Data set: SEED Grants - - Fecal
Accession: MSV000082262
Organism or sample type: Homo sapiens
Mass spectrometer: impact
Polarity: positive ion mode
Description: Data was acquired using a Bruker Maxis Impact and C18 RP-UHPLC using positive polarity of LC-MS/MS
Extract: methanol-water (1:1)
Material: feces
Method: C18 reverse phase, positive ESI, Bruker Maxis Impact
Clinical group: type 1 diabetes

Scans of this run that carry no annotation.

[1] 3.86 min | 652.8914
#m/z (Th)	rel_int
87.0467	0.13
89.0625	0.61
111.0478	0.11
131.0745	0.08
133.0904	1.00
137.0645	0.08
155.0755	0.14
175.1023	0.08
177.1181	0.37
195.1293	0.09
199.1030	0.12
217.1120	0.10
221.1464	0.06
239.1573	0.10
243.1308	0.12
261.1393	0.14
283.1845	0.10
287.1587	0.12
305.1679	0.18
327.2119	0.09
331.1865	0.10
337.1147	0.06
349.1946	0.19
375.2136	0.08
393.2221	0.22
437.2491	0.26
481.2763	0.22
525.3037	0.14

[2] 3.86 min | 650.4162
#m/z (Th)	rel_int
87.0469	0.14
89.0625	0.57
111.0475	0.10
133.0901	1.00
134.0940	0.07
137.0641	0.09
155.0755	0.14
177.1180	0.39
195.1296	0.08
199.1031	0.09
217.1114	0.10
221.1459	0.07
239.1566	0.09
243.1308	0.13
261.1393	0.15
283.1845	0.10
287.1589	0.12
305.1667	0.17
327.2119	0.08
331.1855	0.10
333.0740	0.11
337.1171	0.16
349.1937	0.20
375.2147	0.08
393.2219	0.25
437.2502	0.29
481.2768	0.25
525.3040	0.16

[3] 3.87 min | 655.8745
#m/z (Th)	rel_int
87.0467	0.03
89.0625	0.12
111.0477	0.02
133.0902	0.17
155.0749	0.02
177.1181	0.06
199.1027	0.02
217.1119	0.04
243.1301	0.03
261.1395	0.08
287.1584	0.03
305.1674	0.09
349.1945	0.11
393.2222	0.13
394.2263	0.03
437.2490	0.15
438.2544	0.03
481.2766	0.14
482.2794	0.03
525.3045	0.09
569.3321	0.04
630.3497	0.03
652.3640	0.53
652.8649	0.53
653.3652	0.26
653.8670	0.08
654.3610	0.05
655.8737	1.00

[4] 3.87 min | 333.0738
#m/z (Th)	rel_int
105.0368	0.29
133.0682	0.05
149.0648	1.00
150.0686	0.11
180.1089	0.05
181.0564	0.05
191.0654	0.05
209.0781	0.08
210.1202	0.09
215.0303	0.04
225.1113	0.05
331.1626	0.04
333.0724	0.20

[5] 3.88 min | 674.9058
#m/z (Th)	rel_int
87.0467	0.16
89.0625	0.64
111.0476	0.10
131.0745	0.08
133.0903	1.00
134.0936	0.08
137.0637	0.09
155.0759	0.12
175.1026	0.08
177.1183	0.41
195.1286	0.09
199.1030	0.10
217.1124	0.08
221.1458	0.07
239.1570	0.09
243.1305	0.11
261.1396	0.14
283.1848	0.10
287.1581	0.12
305.1679	0.20
331.1859	0.10
349.1940	0.19
375.2131	0.09
393.2220	0.21
437.2501	0.25
481.2767	0.23
525.3042	0.15
569.3311	0.07

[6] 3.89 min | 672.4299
#m/z (Th)	rel_int
87.0469	0.12
89.0625	0.57
111.0476	0.09
131.0743	0.08
133.0903	1.00
134.0938	0.07
137.0643	0.08
155.0760	0.13
175.1019	0.07
177.1181	0.40
195.1289	0.08
199.1025	0.09
217.1121	0.09
221.1459	0.08
239.1566	0.09
243.1311	0.11
261.1397	0.13
283.1845	0.10
287.1570	0.12
305.1666	0.17
327.2132	0.07
331.1861	0.10
349.1949	0.19
375.2130	0.08
393.2226	0.21
437.2498	0.25
481.2763	0.23
525.3046	0.15

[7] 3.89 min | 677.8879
#m/z (Th)	rel_int
87.0468	0.02
89.0626	0.10
133.0905	0.17
155.0749	0.02
177.1183	0.06
217.1119	0.04
243.1309	0.02
261.1402	0.07
287.1578	0.03
305.1673	0.09
349.1949	0.11
393.2219	0.11
394.2258	0.03
437.2491	0.14
438.2528	0.03
481.2777	0.13
482.2806	0.03
525.3040	0.09
526.3083	0.02
569.3307	0.04
653.3564	0.02
674.3773	0.50
674.8790	0.50
675.3803	0.22
675.8808	0.08
676.3782	0.04
677.8881	1.00

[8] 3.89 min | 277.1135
#m/z (Th)	rel_int
81.0720	0.10
93.0721	0.06
95.0895	0.04
98.9795	0.09
105.0368	0.06
105.0752	0.05
107.0508	0.05
107.0882	0.05
109.1039	0.06
116.9893	0.08
121.1082	0.05
123.0853	0.08
137.1026	0.06
151.1173	0.06
159.0024	0.05
160.1174	0.06
179.0615	0.06
188.0771	0.05
191.0660	0.10
193.1659	0.09
207.0403	0.06
209.0768	0.13
216.9493	0.07
225.0529	0.05
234.9608	0.34
235.9584	0.05
252.9730	0.08
277.1135	1.00

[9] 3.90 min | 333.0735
#m/z (Th)	rel_int
105.0365	0.26
133.0686	0.07
149.0648	1.00
150.0692	0.09
210.1197	0.05

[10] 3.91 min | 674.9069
#m/z (Th)	rel_int
87.0469	0.14
89.0625	0.60
111.0475	0.09
131.0742	0.09
133.0905	1.00
134.0936	0.07
137.0645	0.09
155.0755	0.11
175.1025	0.07
177.1183	0.33
195.1292	0.07
199.1037	0.07
217.1129	0.07
239.1566	0.08
243.1308	0.09
261.1393	0.13
283.1834	0.09
287.1590	0.10
305.1672	0.15
331.1869	0.09
349.1945	0.19
375.2144	0.07
393.2225	0.23
437.2498	0.28
481.2771	0.27
482.2816	0.07
525.3028	0.18
569.3326	0.10

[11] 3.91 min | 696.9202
#m/z (Th)	rel_int
87.0468	0.12
89.0625	0.55
111.0474	0.08
131.0744	0.09
133.0903	1.00
137.0641	0.09
155.0756	0.14
175.1018	0.09
177.1182	0.38
199.1030	0.09
217.1124	0.08
221.1461	0.09
239.1570	0.10
243.1302	0.10
261.1401	0.12
283.1843	0.10
287.1580	0.10
305.1672	0.18
327.2130	0.08
331.1852	0.10
349.1948	0.18
375.2137	0.09
393.2227	0.19
419.2399	0.08
437.2492	0.23
481.2775	0.21
525.3041	0.16
569.3319	0.09

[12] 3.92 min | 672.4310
#m/z (Th)	rel_int
87.0465	0.13
89.0624	0.56
111.0470	0.07
113.0635	0.07
131.0749	0.11
133.0902	1.00
155.0765	0.09
177.1185	0.38
180.1077	0.07
181.0559	0.09
195.1288	0.07
199.1026	0.07
217.1127	0.08
221.1459	0.08
239.1570	0.09
243.1304	0.11
261.1400	0.12
283.1863	0.10
287.1583	0.11
305.1660	0.16
331.1873	0.07
349.1947	0.18
393.2225	0.22
415.2661	0.07
437.2490	0.29
481.2770	0.27
525.3039	0.22
569.3325	0.11

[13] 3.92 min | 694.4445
#m/z (Th)	rel_int
87.0468	0.13
89.0626	0.61
111.0476	0.09
131.0748	0.08
133.0904	1.00
134.0930	0.08
137.0641	0.09
155.0756	0.11
175.1024	0.09
177.1184	0.40
195.1297	0.08
199.1037	0.09
217.1119	0.08
239.1578	0.10
243.1306	0.11
261.1405	0.14
283.1848	0.09
287.1579	0.12
305.1674	0.17
327.2121	0.08
331.1859	0.10
349.1945	0.22
375.2142	0.10
393.2220	0.22
437.2496	0.28
481.2774	0.27
525.3040	0.20
569.3335	0.09

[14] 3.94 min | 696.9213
#m/z (Th)	rel_int
87.0468	0.16
89.0626	0.63
111.0475	0.08
131.0743	0.08
133.0905	1.00
137.0643	0.07
155.0758	0.12
175.1029	0.08
177.1184	0.37
195.1296	0.07
199.1035	0.07
217.1123	0.07
221.1462	0.07
239.1573	0.09
243.1305	0.09
261.1396	0.10
283.1847	0.09
287.1586	0.11
305.1683	0.17
327.2121	0.08
331.1864	0.08
349.1952	0.19
375.2139	0.08
393.2230	0.20
437.2500	0.28
481.2781	0.28
525.3045	0.20
569.3323	0.12

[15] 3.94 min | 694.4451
#m/z (Th)	rel_int
87.0470	0.13
89.0626	0.57
111.0481	0.07
131.0754	0.07
133.0903	1.00
134.0939	0.07
137.0643	0.08
155.0754	0.08
175.1025	0.06
177.1184	0.36
195.1294	0.07
199.1028	0.07
217.1131	0.08
239.1576	0.08
243.1306	0.08
261.1404	0.11
283.1848	0.09
287.1578	0.09
305.1678	0.17
327.2124	0.07
331.1862	0.08
349.1947	0.19
375.2130	0.07
393.2227	0.22
437.2507	0.28
481.2781	0.29
525.3054	0.23
569.3321	0.13

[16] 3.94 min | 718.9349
#m/z (Th)	rel_int
87.0470	0.11
89.0625	0.50
111.0481	0.07
131.0748	0.07
133.0904	1.00
137.0647	0.07
155.0761	0.11
175.1033	0.08
177.1185	0.40
195.1299	0.07
199.1031	0.08
221.1457	0.09
239.1574	0.10
243.1310	0.09
261.1400	0.11
283.1849	0.07
287.1585	0.09
305.1669	0.15
327.2125	0.08
331.1863	0.10
349.1952	0.18
375.2141	0.08
393.2223	0.17
419.2408	0.07
437.2495	0.20
481.2787	0.22
525.3039	0.17
569.3326	0.09

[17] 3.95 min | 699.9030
#m/z (Th)	rel_int
87.0464	0.05
89.0625	0.17
133.0903	0.28
137.0653	0.03
155.0761	0.03
177.1182	0.09
199.1038	0.03
217.1118	0.03
261.1401	0.06
287.1572	0.03
305.1680	0.09
331.1842	0.03
349.1945	0.09
393.2231	0.14
437.2503	0.15
438.2531	0.03
481.2776	0.16
482.2817	0.03
525.3045	0.13
526.3070	0.04
569.3315	0.09
613.3597	0.04
696.3919	0.36
696.8943	0.37
697.3943	0.19
697.8958	0.07
698.3900	0.05
699.9030	1.00

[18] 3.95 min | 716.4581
#m/z (Th)	rel_int
87.0468	0.12
89.0623	0.57
131.0745	0.08
133.0905	1.00
134.0941	0.08
137.0641	0.09
155.0753	0.10
175.1028	0.09
177.1183	0.46
199.1029	0.08
217.1123	0.09
221.1459	0.08
239.1576	0.09
243.1314	0.10
261.1402	0.10
283.1856	0.10
287.1584	0.12
305.1677	0.17
327.2137	0.09
331.1862	0.09
349.1947	0.20
375.2144	0.09
393.2229	0.22
419.2421	0.08
437.2498	0.26
481.2776	0.30
525.3049	0.22
569.3323	0.12

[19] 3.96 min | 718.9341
#m/z (Th)	rel_int
87.0468	0.15
89.0624	0.59
111.0477	0.07
131.0746	0.08
133.0902	1.00
134.0939	0.07
137.0646	0.08
155.0756	0.11
175.1017	0.08
177.1181	0.41
199.1033	0.08
221.1455	0.08
239.1571	0.08
243.1302	0.08
261.1402	0.11
283.1845	0.10
287.1591	0.10
305.1664	0.15
327.2118	0.07
331.1866	0.08
349.1949	0.19
375.2131	0.08
393.2224	0.20
419.2392	0.07
437.2486	0.24
481.2775	0.25
525.3049	0.22
569.3309	0.12

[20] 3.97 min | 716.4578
#m/z (Th)	rel_int
87.0470	0.13
89.0625	0.60
111.0476	0.07
131.0732	0.07
133.0903	1.00
137.0647	0.08
155.0758	0.10
175.1019	0.09
177.1181	0.41
217.1127	0.06
221.1453	0.09
239.1566	0.09
243.1295	0.08
261.1401	0.11
283.1844	0.11
287.1572	0.10
305.1678	0.14
327.2111	0.07
331.1868	0.09
349.1955	0.18
375.2132	0.08
393.2229	0.24
419.2401	0.07
437.2512	0.27
481.2776	0.30
525.3052	0.24
569.3325	0.14
613.3590	0.07

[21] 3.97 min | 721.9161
#m/z (Th)	rel_int
87.0467	0.04
89.0624	0.15
131.0732	0.03
133.0904	0.25
177.1180	0.09
217.1131	0.03
261.1395	0.07
287.1568	0.03
305.1678	0.07
331.1844	0.03
349.1953	0.10
375.2138	0.03
393.2220	0.12
437.2500	0.14
438.2541	0.04
481.2773	0.15
482.2824	0.04
525.3055	0.13
526.3079	0.03
569.3333	0.08
570.3370	0.02
613.3585	0.04
718.4063	0.34
718.9070	0.34
719.4078	0.17
719.9102	0.06
720.4106	0.03
721.9158	1.00

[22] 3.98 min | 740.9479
#m/z (Th)	rel_int
87.0465	0.11
89.0627	0.49
131.0753	0.09
133.0904	1.00
134.0941	0.06
137.0646	0.08
155.0755	0.11
175.1026	0.09
177.1183	0.39
199.1035	0.08
221.1459	0.08
239.1569	0.09
243.1307	0.08
261.1415	0.08
283.1859	0.09
287.1585	0.09
305.1678	0.14
327.2125	0.08
331.1863	0.09
349.1958	0.15
371.2395	0.06
375.2143	0.08
393.2225	0.17
419.2398	0.08
437.2497	0.20
481.2770	0.20
525.3057	0.19
569.3330	0.11

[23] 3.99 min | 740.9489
#m/z (Th)	rel_int
87.0470	0.12
89.0624	0.54
131.0747	0.10
133.0905	1.00
134.0939	0.07
137.0650	0.07
155.0760	0.08
175.1032	0.08
177.1185	0.43
199.1041	0.06
221.1461	0.10
239.1562	0.09
243.1327	0.08
261.1393	0.08
283.1859	0.09
287.1601	0.09
305.1685	0.14
327.2144	0.07
331.1855	0.09
349.1954	0.16
371.2400	0.06
375.2135	0.07
393.2228	0.18
419.2414	0.07
437.2493	0.20
481.2773	0.20
525.3056	0.20
569.3326	0.15

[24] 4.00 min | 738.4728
#m/z (Th)	rel_int
87.0474	0.13
89.0628	0.61
131.0744	0.07
133.0905	1.00
137.0642	0.09
155.0757	0.07
175.1022	0.08
177.1185	0.46
199.1034	0.07
221.1452	0.10
239.1582	0.11
243.1317	0.07
261.1396	0.10
283.1859	0.10
287.1585	0.08
305.1671	0.15
327.2131	0.08
331.1850	0.09
349.1967	0.18
371.2412	0.07
375.2148	0.07
393.2227	0.21
437.2508	0.27
481.2772	0.26
482.2830	0.07
525.3050	0.26
569.3322	0.15
613.3573	0.08

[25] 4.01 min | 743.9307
#m/z (Th)	rel_int
87.0474	0.05
89.0628	0.18
111.0472	0.03
133.0908	0.29
134.0947	0.03
155.0758	0.03
177.1186	0.10
180.1087	0.05
217.1109	0.03
261.1409	0.05
305.1682	0.09
349.1958	0.08
393.2216	0.10
430.3472	0.03
437.2503	0.14
438.2556	0.03
481.2778	0.14
482.2804	0.03
525.3048	0.15
526.3103	0.04
569.3307	0.10
613.3594	0.05
740.4200	0.29
740.9219	0.29
741.4233	0.18
741.9246	0.06
742.4214	0.05
743.9312	1.00

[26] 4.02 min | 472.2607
#m/z (Th)	rel_int
124.0804	0.05
168.0715	0.08
180.1087	1.00
181.1120	0.12
303.1819	0.19
304.1857	0.04
347.1727	0.18
348.1755	0.05

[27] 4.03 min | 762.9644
#m/z (Th)	rel_int
87.0478	0.11
89.0628	0.44
131.0758	0.07
133.0908	1.00
134.0938	0.09
155.0767	0.08
175.1037	0.07
177.1186	0.41
180.1082	0.07
195.1317	0.06
221.1470	0.08
243.1309	0.07
261.1406	0.07
283.1856	0.07
287.1611	0.08
305.1684	0.08
327.2144	0.08
349.1953	0.14
375.2137	0.06
393.2237	0.15
419.2426	0.08
430.3481	0.13
437.2531	0.17
463.2698	0.07
481.2795	0.18
525.3057	0.19
569.3349	0.16
613.3611	0.07

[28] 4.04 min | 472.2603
#m/z (Th)	rel_int
124.0801	0.06
168.0717	0.08
168.1078	0.07
180.1086	1.00
181.1122	0.13
303.1812	0.15
347.1724	0.19
348.1761	0.04

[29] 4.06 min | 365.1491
#m/z (Th)	rel_int
95.0882	0.14
107.0544	0.09
120.0847	0.09
123.0831	0.09
124.0796	0.11
126.0962	0.10
138.0991	0.12
144.0842	0.11
150.0983	0.10
153.0617	0.14
157.1042	0.09
162.0993	0.10
165.0973	0.13
178.0931	0.13
180.1069	0.28
242.0779	0.09
243.1102	0.14
274.2267	0.28
305.1435	0.11
331.2519	0.25
346.2533	0.14
347.1950	0.12
347.2494	0.17
349.2123	0.30
349.2602	0.58
363.1901	0.62
363.2308	0.28
365.1508	1.00

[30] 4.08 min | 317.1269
#m/z (Th)	rel_int
98.9777	0.09
105.0366	0.36
107.0528	0.15
149.0653	1.00
150.0681	0.06
177.0125	0.04
315.1907	0.09

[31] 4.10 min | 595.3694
#m/z (Th)	rel_int
343.1775	0.08
344.1855	0.19
345.1933	0.50
346.1970	0.11
469.2718	0.04
470.2814	1.00
471.2845	0.32
472.2879	0.05
593.3542	0.09
595.3693	0.81

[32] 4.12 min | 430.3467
#m/z (Th)	rel_int
100.0784	0.02
107.0898	0.01
128.0752	0.19
129.0788	0.02
140.1125	0.03
147.1218	0.01
156.1082	0.02
159.1221	0.01
161.1399	0.04
180.1098	0.01
233.0877	0.01
255.2191	0.02
273.2307	0.03
274.2391	0.01
412.3352	0.01
428.3304	0.01
430.3470	1.00

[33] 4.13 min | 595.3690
#m/z (Th)	rel_int
344.1853	0.07
345.1930	0.58
346.1968	0.13
470.2817	1.00
471.2845	0.32
472.2873	0.05
595.3694	0.75

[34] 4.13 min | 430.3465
#m/z (Th)	rel_int
100.0793	0.03
128.0752	0.20
129.0779	0.02
135.1222	0.01
140.1120	0.02
147.1217	0.01
156.1069	0.01
159.1225	0.01
161.1389	0.03
168.1079	0.01
180.1080	0.02
255.2213	0.02
273.2312	0.03
412.3360	0.01
430.3467	1.00

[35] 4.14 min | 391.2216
#m/z (Th)	rel_int
251.1348	0.08
257.0907	0.05
258.0917	0.05
373.2100	0.13
374.2158	0.04
375.2306	0.04
389.2122	0.11
389.2653	1.00
391.2233	0.99

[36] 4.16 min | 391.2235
#m/z (Th)	rel_int
251.1368	0.04
373.2086	0.04
389.2127	0.08
389.2641	1.00
391.2231	0.36

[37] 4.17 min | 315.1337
#m/z (Th)	rel_int
105.0368	0.35
149.0652	1.00
150.0674	0.08
180.1083	0.06
221.1165	0.07
247.0957	0.12
265.1041	0.05

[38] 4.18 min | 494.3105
#m/z (Th)	rel_int
396.3404	0.52
397.3433	0.17
414.3512	1.00
415.3549	0.30
416.3577	0.05
494.3105	0.19

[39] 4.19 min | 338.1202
#m/z (Th)	rel_int
107.0546	0.09
107.0903	0.07
119.0883	0.06
176.0893	0.05
180.1080	0.13
185.0961	0.06
186.1021	0.05
191.1610	0.05
203.1026	0.06
220.1093	0.05
221.1128	0.06
229.0852	0.06
242.0830	0.05
247.0950	0.19
256.0995	0.06
259.0909	0.06
265.1090	0.06
274.2252	0.16
275.2243	0.05
292.2355	0.11
303.2491	0.06
318.2516	0.05
320.2322	0.08
321.2649	0.12
335.1937	0.08
336.1963	0.25
336.2648	1.00
338.1187	0.17

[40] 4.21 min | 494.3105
#m/z (Th)	rel_int
180.1089	0.05
396.3401	0.55
397.3434	0.17
414.3515	1.00
415.3546	0.37
416.3586	0.05
491.2788	0.07
492.2874	0.04
494.3092	0.21

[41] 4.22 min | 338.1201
#m/z (Th)	rel_int
109.0792	0.04
126.0974	0.05
153.1006	0.05
164.0753	0.06
179.0107	0.04
180.1085	0.11
215.0312	0.05
215.1610	0.08
219.1059	0.04
221.0917	0.04
221.1183	0.07
229.0845	0.07
246.2307	0.05
247.0953	0.19
253.0864	0.08
265.1062	0.05
271.0952	0.15
274.2267	0.15
289.1073	0.12
292.2394	0.16
318.2477	0.05
319.2534	0.09
320.2371	0.04
321.2678	0.06
335.1953	0.23
336.1984	0.75
336.2644	1.00
338.1198	0.17

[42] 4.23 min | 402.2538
#m/z (Th)	rel_int
83.0880	0.35
105.0364	0.17
108.0845	0.24
126.0965	0.61
148.1168	0.15
150.0978	0.19
163.0812	0.15
166.0916	0.65
167.1006	0.27
168.1088	0.57
175.1292	0.22
180.1087	1.00
218.1256	0.19
229.0829	0.10
257.1377	0.11
259.1504	0.20
260.1356	0.11
276.1357	0.14
278.1483	0.24
325.2029	0.14
331.2203	0.29
341.1959	0.18
343.2153	0.11
374.2183	0.18
386.2222	0.53
387.2254	0.21
388.2357	0.19
389.2401	0.10

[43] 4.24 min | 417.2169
#m/z (Th)	rel_int
83.0888	0.05
126.0955	0.07
180.1084	0.29
218.0903	0.06
220.1049	0.05
232.1060	0.31
274.1168	0.09
292.1283	1.00
293.1320	0.13
417.2198	0.11

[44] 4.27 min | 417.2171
#m/z (Th)	rel_int
83.0885	0.07
126.0954	0.11
134.1008	0.05
166.0935	0.05
176.1128	0.05
180.1082	0.17
191.0756	0.04
204.1103	0.08
218.0893	0.08
220.1031	0.08
232.1062	0.40
233.1070	0.06
250.1185	0.05
264.1335	0.05
274.1193	0.07
290.1492	0.04
291.1229	0.05
292.1279	1.00
293.1329	0.17
414.3507	0.10
415.2663	0.07
415.3505	0.06

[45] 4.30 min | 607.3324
#m/z (Th)	rel_int
180.1086	1.00
181.1124	0.11
303.1813	0.33
304.1854	0.06
317.1609	0.11

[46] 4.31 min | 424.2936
#m/z (Th)	rel_int
107.0897	0.08
114.0702	1.00
125.1001	0.12
139.1169	0.13
151.1172	0.13
155.1123	0.10
157.0939	0.11
165.1340	0.09
180.1078	0.50
181.1257	0.08
193.1286	0.10
209.0869	0.31
211.1410	0.11
213.1195	0.15
231.1315	0.13
247.2141	0.08
275.2090	0.16
293.2212	0.64
294.2253	0.17
311.2324	0.18
370.2502	0.08
388.2615	0.36
389.2635	0.11
406.2739	0.15
421.2341	0.16
421.2736	0.17
422.2364	0.14
422.3013	0.36

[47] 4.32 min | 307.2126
#m/z (Th)	rel_int
83.0882	0.05
122.1007	0.76
123.1049	0.07
126.0959	0.08
136.1170	0.04
164.1131	0.14
182.1243	1.00
183.1278	0.08
247.1898	0.16

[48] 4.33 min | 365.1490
#m/z (Th)	rel_int
126.0950	0.07
138.0967	0.06
160.1163	0.05
177.1535	0.04
178.1290	0.10
180.1084	1.00
181.1123	0.15
220.1416	0.07
238.0850	0.06
238.1527	0.07
256.0944	0.08
330.2536	0.05
348.2650	0.11
349.2643	0.06
363.1816	0.07
363.2249	0.11
365.1474	0.23

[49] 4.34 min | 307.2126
#m/z (Th)	rel_int
83.0884	0.05
122.1006	0.78
123.1043	0.07
126.0957	0.09
136.1167	0.04
164.1129	0.14
182.1242	1.00
183.1275	0.09
247.1895	0.16

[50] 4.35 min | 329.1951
#m/z (Th)	rel_int
93.0741	0.02
95.0890	0.02
97.0680	0.02
105.0362	0.04
107.0908	0.02
121.1058	0.02
122.1004	0.06
125.0645	0.05
127.1156	0.02
135.1227	0.02
148.0785	0.10
149.0652	0.17
155.1130	0.02
163.1183	0.03
181.1303	0.02
182.1244	0.07
183.1274	0.03
191.1128	0.03
204.1078	0.03
209.1256	0.11
210.1269	0.02
220.0718	0.02
238.0828	0.04
256.0965	0.06
257.0973	0.02
259.0940	0.02
277.1053	0.02
329.1955	1.00

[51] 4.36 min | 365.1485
#m/z (Th)	rel_int
121.1060	0.11
122.0999	0.15
126.0971	0.11
134.1017	0.13
147.1227	0.09
164.1118	0.06
178.1286	0.09
180.1090	1.00
181.1127	0.14
182.1234	0.16
211.1520	0.07
220.0744	0.11
220.1422	0.07
233.1243	0.08
238.0794	0.12
238.1553	0.06
256.0955	0.25
259.1418	0.21
277.1477	0.06
303.2135	0.09
330.2562	0.11
347.2349	0.07
348.2672	0.19
349.2115	0.12
363.1890	0.27
363.2277	0.39
363.2824	0.12
365.1489	0.86
